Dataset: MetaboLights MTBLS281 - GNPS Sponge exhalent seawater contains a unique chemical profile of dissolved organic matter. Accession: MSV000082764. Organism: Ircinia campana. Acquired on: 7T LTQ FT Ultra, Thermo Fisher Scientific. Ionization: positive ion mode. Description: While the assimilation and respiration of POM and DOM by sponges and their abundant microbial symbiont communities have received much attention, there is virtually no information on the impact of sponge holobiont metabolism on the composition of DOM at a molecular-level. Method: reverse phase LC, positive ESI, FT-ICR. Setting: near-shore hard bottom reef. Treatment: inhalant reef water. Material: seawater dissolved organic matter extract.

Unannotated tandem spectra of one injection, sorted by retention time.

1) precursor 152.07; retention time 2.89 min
81.9625,45|82.8842,637|83.9928,26|95.9929,42|107.0250,26|109.0115,78|109.9382,1000|110.9137,222|111.9387,13|122.1540,17|123.0508,14|124.0309,216|125.1013,44|130.8245,14|133.9857,847|135.0420,139|137.1535,21|143.0961,36

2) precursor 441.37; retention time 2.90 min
362.1902,30|377.0578,38|378.0997,43|379.1498,81|380.0917,47|381.1180,46|395.0710,115|396.1466,68|397.1516,157|398.0820,61|405.0281,185|406.0953,52|411.2017,36|412.0386,35|413.1564,41|423.0874,1000|424.1202,479|425.2085,52

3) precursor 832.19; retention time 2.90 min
321.9896,102|483.2646,166|522.5980,149|637.0633,153|655.6439,145|675.9561,132|696.9745,142|706.4967,130|716.2141,139|726.4922,132|770.3373,211|788.0525,285|796.0259,159|801.0742,120|802.2175,159|813.2755,405|814.1361,1000|814.9226,285

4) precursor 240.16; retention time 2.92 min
138.1127,29|152.0426,29|163.9788,31|172.0040,63|178.0888,29|180.0827,196|181.0903,29|182.0991,49|194.1240,163|195.0072,36|196.0342,146|198.0909,39|204.0959,60|210.1741,48|212.0814,55|222.0377,1000|222.9782,105|231.1497,31

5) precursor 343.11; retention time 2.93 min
271.0478,32|279.0716,46|281.1139,53|282.1860,44|283.1026,83|284.0660,30|296.1080,34|297.1005,146|298.2010,68|299.1415,97|300.1978,40|307.1270,150|313.1302,54|315.1594,45|324.1192,129|325.0910,1000|326.0529,152|333.7283,40

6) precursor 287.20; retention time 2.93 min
124.9367,57|126.0406,168|143.1120,79|144.0656,46|212.1288,60|226.1668,50|227.0666,113|228.1469,32|240.9891,124|242.0770,49|243.0638,80|245.1556,44|251.0799,172|252.1021,37|257.0565,63|259.1783,64|269.0891,1000|270.0146,119

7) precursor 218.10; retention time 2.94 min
126.0547,108|127.9701,116|158.0012,114|158.9782,69|162.0874,85|167.9481,452|171.0131,97|172.1014,167|172.9266,82|174.1019,151|175.9994,255|182.2119,97|185.9907,249|188.1393,81|190.1388,259|200.0214,1000|200.9665,131|209.1384,68

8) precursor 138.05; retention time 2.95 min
72.0004,14|80.8847,11|82.0485,37|94.9967,78|95.9198,1000|96.9337,149|103.9479,10|110.9888,122|116.9515,22|119.9836,384|120.9126,651

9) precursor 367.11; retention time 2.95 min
304.1431,45|305.1736,65|306.1754,67|307.1061,79|319.1219,57|320.1158,59|321.0721,107|322.1957,102|323.0652,78|330.1319,35|331.0961,110|332.0690,30|337.1255,164|338.1194,35|339.0269,33|348.0668,336|349.1174,1000|350.1255,151

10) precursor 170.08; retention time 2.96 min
81.8940,45|83.0008,22|95.8772,23|98.9167,21|109.9294,182|110.9767,77|112.1293,54|114.0015,31|123.9628,187|124.9145,22|125.9970,48|127.9677,630|138.0061,83|140.0096,167|141.9051,88|151.9858,1000|153.0254,92|161.1002,109

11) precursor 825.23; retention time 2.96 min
355.2226,151|372.0823,68|409.2413,96|413.3037,66|435.1154,74|467.2593,61|613.2711,139|699.1128,63|749.1378,115|762.9487,207|771.1922,148|781.0779,413|782.4363,83|784.4849,160|788.9199,337|803.3275,126|807.0143,1000|808.3642,185

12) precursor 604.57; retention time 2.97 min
305.7608,48|327.1646,53|414.0424,58|497.2891,47|525.3770,49|533.1311,67|542.1376,125|550.2228,54|558.1130,70|559.8994,56|560.4230,250|561.1813,100|567.9342,265|569.2041,383|574.1654,100|586.1184,1000|587.1086,864|588.2773,88

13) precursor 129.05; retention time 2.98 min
70.9437,34|72.9124,34|82.9428,686|83.8968,83|84.8760,49|85.9836,52|87.9018,190|96.9431,215|98.9698,41|101.8930,380|110.9161,1000|111.9064,345|119.9269,18

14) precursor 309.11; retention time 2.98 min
221.1922,27|236.1406,28|246.1870,32|247.1032,70|248.1084,51|249.1014,52|250.1410,38|262.0494,54|263.1041,149|264.0492,90|265.1307,125|273.0783,126|278.1234,41|279.1177,104|281.0502,35|290.1320,280|291.1184,1000|292.1150,80

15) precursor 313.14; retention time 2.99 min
212.1679,20|239.0926,26|249.0604,42|251.0864,66|253.1329,89|254.1591,24|267.0863,149|268.0367,21|269.1497,119|270.0536,25|271.2612,22|277.0942,101|278.0704,30|281.2055,29|283.2950,36|285.1416,59|295.1053,1000|296.0682,126

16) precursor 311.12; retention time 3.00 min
197.9507,58|223.0961,17|247.1323,34|249.0568,78|250.0588,24|251.0403,47|252.0584,23|263.1856,17|264.9865,135|266.1100,23|267.0026,102|268.1083,17|275.0656,139|276.1433,30|281.2221,55|283.1798,44|293.0708,1000|294.0763,84

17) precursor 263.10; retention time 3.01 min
147.9844,165|202.0203,107|203.1201,133|204.0257,108|216.0296,85|217.0748,229|218.0706,217|219.0740,272|220.1015,110|221.0331,89|227.1013,107|232.0941,89|233.1389,85|235.1048,140|244.0141,344|245.0607,1000|246.0189,333|263.1034,680

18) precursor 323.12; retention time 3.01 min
248.0671,31|249.2157,39|259.0366,45|261.1365,80|262.1249,36|263.0819,51|264.1611,27|276.9590,184|279.0860,170|279.9880,31|287.1026,101|288.0810,33|293.1299,131|295.2401,63|304.2864,72|305.0935,1000|306.1344,192|313.7749,25

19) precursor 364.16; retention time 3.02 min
302.0960,82|303.1270,52|304.1770,61|316.9635,33|318.1721,123|319.1266,63|320.1747,158|321.1433,47|328.1683,96|329.1525,72|333.0213,37|334.1651,79|336.1853,54|345.1890,93|346.1435,1000|347.0675,310|355.3483,44|364.1594,54

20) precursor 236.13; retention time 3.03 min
122.0219,25|150.1186,40|159.0231,40|162.0146,32|164.1400,44|174.0520,84|175.9997,190|177.0668,31|190.0282,179|190.9276,40|192.0892,197|193.1254,29|194.0153,66|200.0162,82|206.0384,43|208.1265,79|218.0557,1000|219.0606,129

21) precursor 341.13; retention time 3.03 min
263.1662,17|267.2272,17|277.1152,32|279.0947,41|280.2165,19|281.2171,43|282.1277,18|295.1036,113|296.0470,37|297.0524,90|305.1358,109|306.1062,16|311.1693,55|313.0709,23|322.1308,52|323.1330,1000|324.0858,94|331.8422,18

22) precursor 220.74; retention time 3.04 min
133.9162,31|139.1369,31|160.0919,59|161.0567,72|161.9685,53|174.0384,141|174.9986,118|176.0197,226|177.0725,172|178.0596,73|179.1418,87|188.0249,29|191.1687,36|192.0449,164|193.0911,107|202.0290,607|203.0302,1000|204.0374,83

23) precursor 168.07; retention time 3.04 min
83.9024,23|95.9596,29|98.0262,47|107.9944,33|108.9025,30|110.0289,58|111.9617,48|121.9811,57|124.0981,69|125.0293,29|125.9905,1000|127.0518,31|133.1755,28|135.8717,21|138.0329,36|140.0297,99|149.9557,521|150.9866,73

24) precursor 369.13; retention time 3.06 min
306.0850,28|307.0402,48|308.0542,48|309.3005,41|322.1064,28|323.0605,106|324.1143,71|325.2118,100|326.2007,23|327.1050,26|332.3019,31|333.0761,130|334.0146,26|338.1454,35|339.1798,89|350.1521,219|351.1305,1000|352.1243,145

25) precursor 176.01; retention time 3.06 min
89.9662,47|101.1052,46|106.0960,49|109.0253,63|118.0564,44|127.0390,214|130.0133,946|131.0777,36|133.0082,201|133.9387,164|135.0090,96|144.0583,949|145.0083,35|147.9175,273|158.0105,1000|158.9680,212|160.9451,47|167.0359,130

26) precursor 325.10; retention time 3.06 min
193.1313,29|212.0165,33|251.1513,30|260.9060,29|262.0563,29|263.1051,101|264.1723,29|268.1133,750|269.1995,208|277.0927,37|279.0477,149|281.1155,139|289.0670,111|295.1108,137|297.0924,47|306.1753,61|307.0377,1000|308.0768,138

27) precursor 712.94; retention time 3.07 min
373.9926,67|418.0632,66|539.3647,82|543.5634,78|615.1982,66|632.0869,82|649.2006,71|651.0969,180|657.9694,92|668.2792,148|669.1549,183|676.7900,137|677.4548,60|682.2714,79|683.0815,124|694.0899,608|695.1021,1000|703.2410,73

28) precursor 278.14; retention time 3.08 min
96.0068,45|190.0265,28|203.9656,25|205.9792,45|214.0353,35|216.1996,71|218.0822,71|219.1624,29|232.0664,124|233.1442,36|234.1152,146|235.1429,41|236.1303,24|242.1175,50|248.1590,62|250.0649,83|260.0664,1000|261.0943,88

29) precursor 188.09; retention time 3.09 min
85.8835,53|110.9824,69|113.8531,71|124.0414,56|125.9538,257|128.0982,150|129.0760,60|129.9975,57|132.0788,72|141.9865,284|143.9445,87|146.0041,193|146.9789,52|152.1649,77|156.0120,240|159.9475,249|169.9928,1000|171.0385,92

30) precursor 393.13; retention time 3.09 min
277.1525,28|303.1791,32|304.1634,32|307.1646,31|313.1902,43|319.1696,26|329.0271,25|331.0945,104|334.0807,30|347.0990,111|348.1517,77|349.0893,156|357.0669,91|363.0883,143|365.2366,50|374.2470,119|375.0326,1000|376.1504,201
